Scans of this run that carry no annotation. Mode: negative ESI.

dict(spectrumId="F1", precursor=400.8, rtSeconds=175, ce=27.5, m_z=np.array([384.1, 383.2, 382.4, 207.0, 201.0, 200.0, 199.1, 198.1, 192.1, 190.0, 183.0]), ab=np.array([2, 16, 4, 7, 89, 97, 100, 99, 13, 4, 2]))

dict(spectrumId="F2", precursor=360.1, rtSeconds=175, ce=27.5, m_z=np.array([342.0, 312.1, 300.1, 269.9, 198.0]), ab=np.array([4, 56, 4, 100, 22]))

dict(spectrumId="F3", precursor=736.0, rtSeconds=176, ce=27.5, m_z=np.array([537.1, 536.5, 535.2, 372.1, 371.3, 284.1, 283.1, 281.1, 280.4, 255.2, 241.1, 240.1, 221.1]), ab=np.array([83, 30, 4, 2, 3, 2, 4, 18, 7, 100, 5, 2, 10]))

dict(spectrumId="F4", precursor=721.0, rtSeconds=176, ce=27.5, m_z=np.array([360.1, 312.0, 294.0, 270.0]), ab=np.array([100, 9, 3, 23]))

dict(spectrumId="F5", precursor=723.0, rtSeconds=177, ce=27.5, m_z=np.array([361.0, 360.1, 313.1, 312.0, 294.1, 271.1, 270.0]), ab=np.array([34, 100, 2, 10, 2, 5, 21]))

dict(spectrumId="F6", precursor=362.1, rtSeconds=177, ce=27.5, m_z=np.array([344.0, 342.9, 326.1, 314.2, 313.1, 312.2, 302.1, 301.0, 272.0, 271.0, 270.0, 242.1, 200.1, 199.0, 198.0]), ab=np.array([4, 5, 2, 49, 29, 3, 6, 4, 100, 52, 15, 2, 24, 8, 5]))

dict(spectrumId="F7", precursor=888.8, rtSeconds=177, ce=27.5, m_z=np.array([879.5, 872.0, 871.4, 870.6, 787.0, 786.1, 778.1, 777.2, 746.8, 746.0, 738.1, 737.1, 728.3]), ab=np.array([10, 6, 26, 100, 14, 50, 5, 16, 2, 5, 12, 52, 3]))

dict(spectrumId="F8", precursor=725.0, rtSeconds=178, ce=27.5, m_z=np.array([665.6, 363.2, 362.0, 361.1, 360.1, 315.1, 314.1, 313.1, 312.0, 294.1, 273.1, 272.0, 270.9, 270.0, 241.7]), ab=np.array([4, 37, 100, 45, 100, 4, 9, 6, 12, 3, 10, 20, 9, 30, 2]))

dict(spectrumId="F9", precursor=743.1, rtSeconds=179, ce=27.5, m_z=np.array([654.1, 653.1, 582.1, 581.1, 563.0, 491.1, 419.1, 360.1, 312.2, 292.0, 270.0]), ab=np.array([10, 100, 7, 46, 16, 9, 2, 7, 3, 7, 5]))

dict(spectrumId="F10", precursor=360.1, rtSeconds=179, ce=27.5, m_z=np.array([342.0, 324.1, 312.1, 299.9, 282.0, 270.0, 198.1]), ab=np.array([7, 7, 38, 5, 2, 100, 22]))

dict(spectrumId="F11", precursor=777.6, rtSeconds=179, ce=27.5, m_z=np.array([667.1, 666.1, 657.0, 644.1]), ab=np.array([14, 100, 3, 3]))

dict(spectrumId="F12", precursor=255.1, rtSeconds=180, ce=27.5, m_z=np.array([255.0, 241.1, 239.9, 213.0, 212.1, 211.2]), ab=np.array([9, 16, 100, 4, 28, 4]))

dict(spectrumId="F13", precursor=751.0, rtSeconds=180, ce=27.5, m_z=np.array([375.1, 255.0]), ab=np.array([100, 36]))

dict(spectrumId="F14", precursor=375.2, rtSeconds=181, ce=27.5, m_z=np.array([255.1, 241.2]), ab=np.array([100, 3]))

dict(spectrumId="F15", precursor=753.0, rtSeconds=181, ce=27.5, m_z=np.array([376.2, 375.1, 256.1, 255.0, 241.1]), ab=np.array([79, 100, 16, 40, 3]))

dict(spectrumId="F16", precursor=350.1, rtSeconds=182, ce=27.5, m_z=np.array([306.1]), ab=np.array([100]))

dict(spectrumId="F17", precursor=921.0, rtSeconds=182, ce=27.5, m_z=np.array([911.9, 904.2, 903.5, 902.8, 901.8, 900.0, 899.1, 898.2, 897.5, 896.8, 891.0, 890.1, 875.8, 875.2, 861.9, 811.1, 810.1, 809.3, 807.8, 801.6, 800.3, 788.4, 787.5, 770.0]), ab=np.array([11, 9, 31, 12, 2, 4, 12, 5, 9, 9, 18, 100, 3, 4, 3, 4, 66, 54, 3, 4, 2, 2, 13, 2]))

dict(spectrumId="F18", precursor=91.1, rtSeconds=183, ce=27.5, m_z=np.array([91.0, 88.9, 71.0, 59.0]), ab=np.array([100, 3, 7, 6]))

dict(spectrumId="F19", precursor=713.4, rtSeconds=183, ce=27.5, m_z=np.array([696.2, 695.3, 691.9, 691.2, 683.1, 677.1, 670.4, 669.2, 638.5, 621.4, 612.3, 600.7, 599.3, 582.6, 552.1, 551.2, 543.6, 528.3, 494.2, 493.3, 486.4, 485.2, 472.3, 471.5, 467.0, 429.2, 358.3, 315.2]), ab=np.array([43, 100, 6, 10, 7, 12, 16, 18, 19, 15, 6, 7, 28, 16, 8, 10, 18, 48, 11, 60, 21, 95, 16, 36, 7, 13, 12, 9]))

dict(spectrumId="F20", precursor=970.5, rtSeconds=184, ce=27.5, m_z=np.array([960.9, 954.0, 953.1, 952.3, 943.6, 939.1, 917.3, 787.2, 786.2, 777.1, 746.0, 738.0, 737.2, 349.2]), ab=np.array([6, 3, 44, 100, 2, 3, 4, 8, 32, 8, 6, 10, 21, 5]))

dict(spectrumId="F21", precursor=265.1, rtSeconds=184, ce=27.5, m_z=np.array([223.1, 206.0, 195.1, 194.0, 152.0]), ab=np.array([3, 9, 7, 100, 3]))

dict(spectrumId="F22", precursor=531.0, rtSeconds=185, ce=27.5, m_z=np.array([265.2]), ab=np.array([100]))

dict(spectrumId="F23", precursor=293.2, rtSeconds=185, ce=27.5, m_z=np.array([250.2, 249.1]), ab=np.array([14, 100]))

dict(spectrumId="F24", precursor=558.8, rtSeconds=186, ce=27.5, m_z=np.array([541.5, 540.2, 428.3, 293.1, 265.1, 249.1]), ab=np.array([3, 5, 7, 100, 3, 5]))

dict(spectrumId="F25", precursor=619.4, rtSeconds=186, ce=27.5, m_z=np.array([602.5, 601.3, 600.3, 596.7, 576.3, 575.3, 506.3, 505.2, 504.5, 471.3, 470.1, 454.3, 448.3, 409.3, 397.2, 365.3, 357.2, 353.0, 348.2, 340.2, 335.2, 284.1, 265.2, 264.2, 227.2, 226.1, 211.1, 208.1]), ab=np.array([11, 21, 7, 4, 36, 100, 4, 32, 7, 5, 5, 12, 13, 19, 9, 5, 13, 4, 4, 8, 4, 7, 3, 4, 3, 25, 20, 14]))

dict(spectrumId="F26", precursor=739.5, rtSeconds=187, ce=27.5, m_z=np.array([721.4, 720.3, 708.5, 694.4, 629.5, 628.6]), ab=np.array([2, 2, 5, 2, 7, 100]))

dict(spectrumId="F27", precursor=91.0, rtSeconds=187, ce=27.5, m_z=np.array([91.0, 88.9, 70.9, 59.0]), ab=np.array([100, 3, 7, 5]))

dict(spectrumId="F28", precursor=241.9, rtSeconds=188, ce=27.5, m_z=np.array([224.9]), ab=np.array([100]))

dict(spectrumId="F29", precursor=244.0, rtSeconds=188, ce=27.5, m_z=np.array([227.1, 225.9]), ab=np.array([100, 5]))

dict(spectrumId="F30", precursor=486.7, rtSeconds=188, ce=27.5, m_z=np.array([243.9, 243.0, 242.0, 227.0, 224.9]), ab=np.array([69, 26, 100, 4, 7]))

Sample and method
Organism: Rattus norvegicus
Mass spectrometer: Thermo Q Exactive Orbitrap
Preparation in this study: Brain hemisphere flash frozen in liquid nitrogen; reversed phase ACE Excel 2 C18-PFP column (100 x 2.1 mm, 2 um); Thermo Q Exactive Orbitrap, positive and negative modes.
Study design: Study of cerebral metabolite pools in rat brain after acute cocaine injection and after withdrawal following repeated cocaine, compared with controls.
Method: negative mode, reversed phase C18-PFP
Material: brain tissue
Sample: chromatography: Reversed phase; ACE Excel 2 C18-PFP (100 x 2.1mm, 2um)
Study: Cocaine administration and withdrawal
